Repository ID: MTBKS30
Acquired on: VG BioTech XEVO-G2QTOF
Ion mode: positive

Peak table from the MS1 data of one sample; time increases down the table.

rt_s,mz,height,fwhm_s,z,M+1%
355,632.290,1.1e3,1,-,-
355,493.190,4.6e2,1,-,-
356,692.218,8.6e2,2,-,-
356,530.208,6.9e2,1,-,-
356,1120.330,4.7e2,1,-,-
356,169.086,4.6e2,3,-,-
356,563.201,7.1e2,1,-,-
357,673.218,5.7e2,1,1,55
357,749.116,4.3e2,1,-,-
357,632.285,4.3e2,1,-,-
357,644.375,4.2e2,1,-,-
357,691.220,7.6e2,1,-,-
357,891.432,5.0e2,2,-,-
357,910.455,4.5e2,3,-,-
358,564.190,1.1e3,2,-,-
358,722.358,4.6e2,1,-,-
359,722.343,5.5e2,1,-,-
359,690.211,4.9e2,1,-,-
360,110.020,4.9e2,1,-,-
360,565.206,5.7e2,2,-,-
361,483.210,7.1e2,1,-,-
361,573.255,5.4e2,2,-,-
361,304.564,5.0e2,0,-,-
361,1091.355,4.3e2,1,-,-
361,512.193,8.6e2,1,-,-
361,611.262,5.5e2,3,-,-
361,324.084,5.2e2,1,-,-
361,550.209,1.3e3,3,-,-
361,1018.379,8.3e2,1,-,-
361,483.196,5.6e2,1,-,-
361,573.244,5.4e2,1,-,-
361,567.149,4.3e2,1,-,-
362,303.568,9.1e2,1,-,-
362,526.205,9.2e2,3,1,33
362,526.197,8.0e2,1,-,-
362,304.568,5.8e2,1,1,16
362,1091.350,7.0e2,2,-,-
362,302.568,8.2e2,3,-,-
362,483.201,7.2e2,1,-,-
362,1091.330,1.0e3,3,-,-
362,1019.350,6.6e2,2,1,43
362,645.405,5.1e2,1,-,-
362,609.158,1.1e3,1,-,-
362,610.169,4.6e2,1,-,-
362,1018.377,1.1e3,1,-,-
362,570.236,6.5e2,4,-,-
362,512.187,6.4e2,1,-,-
362,302.565,6.0e2,1,2,53
362,551.210,5.2e2,3,-,-
362,567.155,5.2e2,2,-,-
363,1092.337,4.7e2,2,-,-
363,324.081,6.9e2,1,-,-
363,573.252,6.6e2,2,-,-
363,303.568,8.5e2,1,-,-
363,564.197,7.7e2,3,-,-
363,551.218,5.1e2,1,-,-
363,158.003,5.1e2,7,-,-
363,1071.418,5.7e2,2,-,-
364,526.214,5.7e2,2,-,-
364,609.161,7.7e2,3,1,29
364,546.226,4.3e2,1,-,-
365,158.962,1.0e3,9,-,-
365,441.297,4.9e2,1,-,-
365,550.208,4.5e2,1,1,27
366,628.257,1.0e3,1,1,46
368,497.224,5.2e2,1,-,-
369,515.224,6.5e2,2,-,-
369,560.292,6.2e2,1,-,-
369,553.181,5.0e2,1,-,-
369,532.266,4.5e2,1,-,-
369,130.006,4.4e2,1,-,-
369,634.312,5.0e2,1,-,-
370,532.251,5.9e2,1,-,-
370,609.169,4.4e2,2,-,-
370,158.003,7.1e2,11,-,-
370,158.962,1.0e3,10,1,7
370,497.216,1.1e3,2,-,-
370,553.188,6.4e2,1,-,-
370,441.295,8.8e2,1,-,-
370,560.280,5.3e2,1,-,-
370,532.254,8.6e2,1,1,32
370,515.233,5.6e2,1,-,-
370,634.304,5.2e2,1,1,41
371,110.020,5.2e2,3,-,-
371,130.965,4.4e2,1,-,-
371,405.284,4.5e2,1,-,-
371,510.194,5.9e2,1,-,-
371,441.302,6.7e2,2,1,37
371,459.313,6.6e2,3,-,-
371,423.292,4.6e2,2,-,-
371,628.250,4.3e2,2,-,-
372,515.220,6.0e2,1,-,-
372,226.182,8.8e2,2,-,-
372,497.226,6.1e2,1,-,-
372,634.307,6.1e2,1,-,-
373,567.164,1.0e3,3,-,-
373,541.200,5.3e2,1,-,-
373,494.189,7.7e2,3,1,28
373,634.294,5.7e2,3,-,-
373,541.208,7.3e2,1,1,47
373,574.264,5.0e2,3,1,29
373,639.177,6.2e2,3,1,41
374,541.202,8.0e2,2,-,-
374,676.239,1.0e3,3,-,-
374,110.020,5.6e2,4,-,-
374,546.220,4.7e2,2,-,-
376,691.247,7.8e2,2,-,-
376,712.183,4.8e2,3,1,38
376,158.966,4.6e2,0,-,-
377,724.396,5.3e2,1,-,-
377,634.306,4.7e2,3,-,-
377,382.144,4.3e2,2,2,53
377,186.958,4.3e2,1,-,-
378,724.386,7.2e2,2,-,-
378,373.140,5.0e2,0,-,-
378,745.320,8.7e2,2,1,43
378,710.364,6.7e2,2,-,-
378,459.314,5.4e2,2,-,-
378,725.400,4.5e2,1,-,-
378,572.260,6.5e2,0,-,-
378,1413.695,5.4e2,2,-,-
378,725.391,4.6e2,1,-,-
378,405.279,9.1e2,2,-,-
379,565.200,4.3e2,1,1,34
379,689.357,1.2e3,1,1,43
379,303.571,7.0e2,1,-,-
379,459.308,9.4e2,2,1,24
379,405.278,9.3e2,2,1,29
379,442.302,5.4e2,3,-,-
379,526.206,5.3e2,1,-,-
379,1071.426,4.4e2,1,-,-
379,1091.304,7.3e2,1,-,-
379,1250.569,5.8e2,2,-,-
379,302.566,4.9e2,1,-,-
380,1017.332,4.5e2,1,1,32
380,1091.329,1.2e3,2,-,-
380,573.251,5.9e2,3,-,-
380,304.567,5.8e2,2,-,-
380,570.237,7.2e2,2,-,-
380,1018.364,4.7e2,2,-,-
380,1072.413,5.1e2,2,-,-
380,303.567,9.7e2,2,2,34
380,1071.377,7.4e2,1,-,-
380,1075.349,4.7e2,2,-,-
381,1092.325,9.0e2,3,-,-
381,526.203,4.5e2,2,-,-
381,1017.344,6.8e2,1,-,-
381,1091.306,9.7e2,2,-,-
381,1092.341,5.7e2,1,-,-
381,219.174,4.4e2,1,-,-
381,158.003,6.6e2,3,-,-
382,441.299,4.3e2,1,-,-
382,130.965,4.5e2,2,-,-
382,169.978,4.3e2,2,-,-
382,293.214,5.8e2,0,-,-
383,293.211,8.5e2,2,-,-
383,511.196,7.6e2,1,-,-
384,500.261,1.1e3,1,1,38
384,155.106,4.3e2,3,-,-
384,110.020,4.8e2,4,-,-
384,521.193,9.1e2,2,-,-
384,528.298,9.1e2,2,1,41
385,510.183,6.6e2,1,-,-
385,511.195,4.9e2,1,-,-
385,112.018,8.8e2,9,-,-
385,654.279,1.0e3,1,-,-
385,566.212,8.5e2,3,1,49
385,595.264,6.3e2,1,1,39
385,307.171,4.9e2,1,-,-
386,595.253,1.0e3,2,-,-
386,158.001,5.2e2,0,-,-
386,654.269,1.1e3,2,-,-
386,528.294,7.6e2,1,-,-
386,158.963,8.0e2,1,-,-
386,655.276,5.7e2,2,-,-
386,689.301,4.8e2,1,-,-
387,521.189,4.5e2,2,-,-
387,515.222,5.1e2,2,1,30
387,689.310,7.7e2,0,-,-
387,500.260,4.4e2,1,-,-
387,466.228,6.0e2,1,-,-
387,689.303,5.5e2,1,-,-
387,674.213,8.3e2,1,-,-
388,590.209,7.4e2,2,-,-
388,691.375,6.6e2,1,-,-
388,710.383,6.2e2,2,-,-
388,565.196,5.8e2,1,-,-
388,509.178,5.0e2,3,-,-
388,536.241,4.9e2,2,-,-
388,674.222,1.2e3,1,1,23
388,425.303,7.4e2,1,-,-
388,618.312,6.4e2,1,-,-
389,407.292,7.6e2,1,1,33
389,443.315,6.7e2,1,-,-
389,691.365,8.6e2,2,-,-
389,425.310,6.7e2,0,-,-
389,710.378,6.0e2,1,-,-
389,590.215,5.4e2,3,-,-
390,618.321,5.6e2,3,1,44
390,618.307,7.3e2,3,-,-
390,110.020,5.2e2,2,-,-
391,158.006,5.4e2,0,-,-
391,565.201,4.3e2,1,-,-
392,153.128,4.9e2,3,-,-
392,565.219,5.7e2,2,-,-
393,620.316,4.2e2,2,-,-
393,565.211,5.3e2,1,-,-
393,706.362,9.0e2,1,-,-
393,110.020,5.3e2,1,-,-
394,707.351,8.4e2,2,-,-
395,158.004,5.7e2,5,-,-
395,112.018,9.1e2,8,-,-
395,509.196,4.7e2,1,-,-
396,705.339,9.8e2,1,-,-
396,325.087,7.6e2,1,2,52
396,549.161,1.2e3,1,-,-
396,1038.400,4.6e2,1,-,-
397,491.165,5.5e2,1,-,-
397,706.344,4.6e2,1,-,-
397,491.175,5.7e2,1,-,-
397,1039.393,5.1e2,1,-,-
397,530.236,6.3e2,2,1,45
397,492.177,4.6e2,1,-,-
397,1022.384,8.3e2,2,1,28
397,324.098,5.3e2,1,-,-
397,332.087,6.4e2,3,-,-
397,1021.365,8.9e2,1,-,-
397,535.232,8.2e2,1,-,-
397,569.224,6.1e2,1,1,45
397,326.089,4.8e2,1,-,-
397,556.254,8.7e2,3,-,-
397,1054.394,7.9e2,2,-,-
397,450.198,5.5e2,3,-,-
398,475.174,7.7e2,3,-,-
398,450.203,6.5e2,3,1,47
398,545.219,6.3e2,4,-,-
398,491.171,1.0e3,2,-,-
398,325.090,8.2e2,4,-,-
398,1019.374,5.6e2,2,1,86
398,1021.382,1.2e3,3,-,-
398,1035.345,5.9e2,1,-,-
398,1055.401,4.3e2,2,1,44
398,1054.377,1.1e3,3,-,-
398,1035.366,6.9e2,2,-,-
398,1053.395,9.8e2,1,-,-
398,513.210,6.5e2,2,-,-
398,1055.385,5.9e2,1,-,-
399,333.588,8.5e2,3,-,-
399,530.189,4.8e2,1,-,-
399,555.159,4.9e2,2,-,-
399,334.085,1.2e3,5,1,22
399,449.199,1.2e3,1,-,-
399,536.233,6.0e2,2,-,-
399,566.153,4.7e2,2,-,-
400,536.244,6.6e2,1,-,-
400,332.084,6.1e2,1,-,-
400,1053.357,4.7e2,1,-,-
400,495.189,9.3e2,1,-,-
400,512.193,5.2e2,1,-,-
400,130.047,4.7e2,1,-,-
400,333.582,6.2e2,1,-,-
400,449.201,5.1e2,1,-,-
401,509.187,1.3e3,1,-,-
401,334.080,4.9e2,1,-,-
401,650.311,5.3e2,1,1,32
402,650.287,4.3e2,1,-,-
403,650.300,5.9e2,3,1,47
403,112.018,1.0e3,3,-,-
405,158.003,6.7e2,7,-,-
405,495.201,1.2e3,2,-,-
405,110.021,4.9e2,4,-,-
405,503.210,7.6e2,4,-,-
405,493.194,5.4e2,3,-,-
407,509.181,9.6e2,2,-,-
409,527.185,7.5e2,1,1,24
410,393.243,8.1e2,3,-,-
410,510.184,6.7e2,3,-,-
411,421.237,1.1e3,4,1,26
411,566.207,5.8e2,2,-,-
411,155.107,8.0e2,3,-,-
411,295.227,8.4e2,4,-,-
411,586.230,7.7e2,2,-,-
411,607.150,4.5e2,3,-,-
412,228.194,4.7e2,2,-,-
412,520.203,5.9e2,4,-,-
413,469.258,6.2e2,2,-,-
413,504.292,4.3e2,2,-,-
414,630.277,5.8e2,2,1,34
414,533.230,7.6e2,1,-,-
414,689.365,7.3e2,1,1,35
414,533.212,5.9e2,1,1,42
414,158.005,4.7e2,3,-,-
414,689.354,7.8e2,1,-,-
414,181.123,4.4e2,3,-,-
414,423.289,4.3e2,2,-,-
414,169.086,5.5e2,2,-,-
415,228.197,5.2e2,5,-,-
415,671.346,9.5e2,3,-,-
416,533.223,1.3e3,3,1,44
417,533.209,5.3e2,1,-,-
418,533.224,6.3e2,2,-,-
418,110.020,5.3e2,2,-,-
419,158.154,4.9e2,3,-,-
419,158.962,9.2e2,7,-,-
419,158.004,6.4e2,4,-,-
421,90.505,4.9e2,2,-,-
421,184.986,4.6e2,4,-,-
423,158.005,6.1e2,1,-,-
424,139.989,4.7e2,3,-,-
425,110.021,5.7e2,1,-,-
425,139.986,4.2e2,1,-,-
427,90.504,4.3e2,1,-,-
428,163.041,4.2e2,2,-,-
430,589.208,6.8e2,1,-,-
430,529.198,7.3e2,2,-,-
431,529.187,8.1e2,2,-,-
432,90.507,5.2e2,3,-,-
432,529.190,4.7e2,1,-,-
434,139.988,4.9e2,3,-,-
435,523.205,5.2e2,2,-,-
435,158.003,5.1e2,5,-,-
441,90.507,4.2e2,1,-,-
441,158.965,4.5e2,1,-,-
442,113.017,4.3e2,1,-,-
442,158.961,6.8e2,5,-,-
442,634.313,4.5e2,1,-,-
442,634.308,4.4e2,1,-,-
443,184.986,6.1e2,3,-,-
444,130.051,5.5e2,1,-,-
444,158.966,5.1e2,1,-,-
445,465.231,4.3e2,1,-,-
446,90.506,5.0e2,1,-,-
447,178.062,4.6e2,1,-,-
447,184.987,4.7e2,1,-,-
448,158.005,4.4e2,1,-,-
449,449.232,1.0e3,2,1,35
449,184.986,4.5e2,4,-,-
451,111.522,4.8e2,3,-,-
451,158.003,4.2e2,8,-,-
452,316.286,6.4e2,0,-,-
452,110.019,4.4e2,3,-,-
453,316.284,8.9e2,2,-,-
454,158.963,6.2e2,2,-,-
454,158.000,4.4e2,2,-,-
455,184.985,5.5e2,2,-,-
455,130.051,4.4e2,3,-,-
456,158.961,6.0e2,3,-,-
458,158.004,4.8e2,2,-,-
460,184.984,4.5e2,1,-,-
461,184.987,5.6e2,2,-,-
461,325.591,6.7e2,1,-,-
462,449.233,4.9e2,1,-,-
462,528.225,9.3e2,1,-,-
462,326.593,4.8e2,1,-,-
462,405.242,7.6e2,1,-,-
462,1059.338,5.7e2,1,-,-
462,449.227,4.8e2,1,-,-
463,308.116,5.8e2,1,-,-
463,449.241,5.5e2,1,-,-
463,529.226,5.7e2,2,-,-
463,305.571,7.0e2,2,-,-
463,523.202,4.6e2,1,-,-
463,523.211,6.0e2,3,-,-
463,158.962,5.2e2,1,-,-
463,608.141,4.8e2,2,-,-
463,475.180,5.7e2,2,1,14
463,552.226,9.8e2,3,-,-
463,514.204,6.6e2,3,-,-
463,326.588,5.2e2,1,-,-
463,172.170,9.8e2,4,-,-
463,345.603,5.1e2,2,-,-
463,405.243,7.6e2,2,-,-
464,326.087,1.2e3,5,-,-
464,316.101,5.2e2,3,2,46
464,1038.402,5.2e2,2,-,-
464,305.575,7.4e2,3,-,-
464,1038.418,5.6e2,1,-,-
464,251.201,4.5e2,1,-,-
464,304.576,1.2e3,4,-,-
464,494.199,7.8e2,1,-,-
464,449.233,6.4e2,2,-,-
464,550.157,7.3e2,4,-,-
464,326.587,5.4e2,1,-,-
464,316.104,4.6e2,2,-,-
465,130.052,4.6e2,6,-,-
465,494.190,1.2e3,1,-,-
465,549.143,9.9e2,1,-,-
465,529.233,4.3e2,1,-,-
465,1021.407,1.0e3,1,-,-
465,324.087,5.4e2,5,-,-
465,305.078,4.2e2,2,-,-
466,549.152,1.3e3,1,-,-
466,90.506,4.4e2,1,-,-
467,304.577,6.9e2,1,2,35
467,451.244,5.0e2,1,-,-
467,184.987,5.6e2,7,-,-
469,139.988,7.0e2,5,-,-
471,318.303,8.2e2,1,-,-
473,184.985,5.9e2,2,-,-
473,318.301,9.6e2,2,-,-
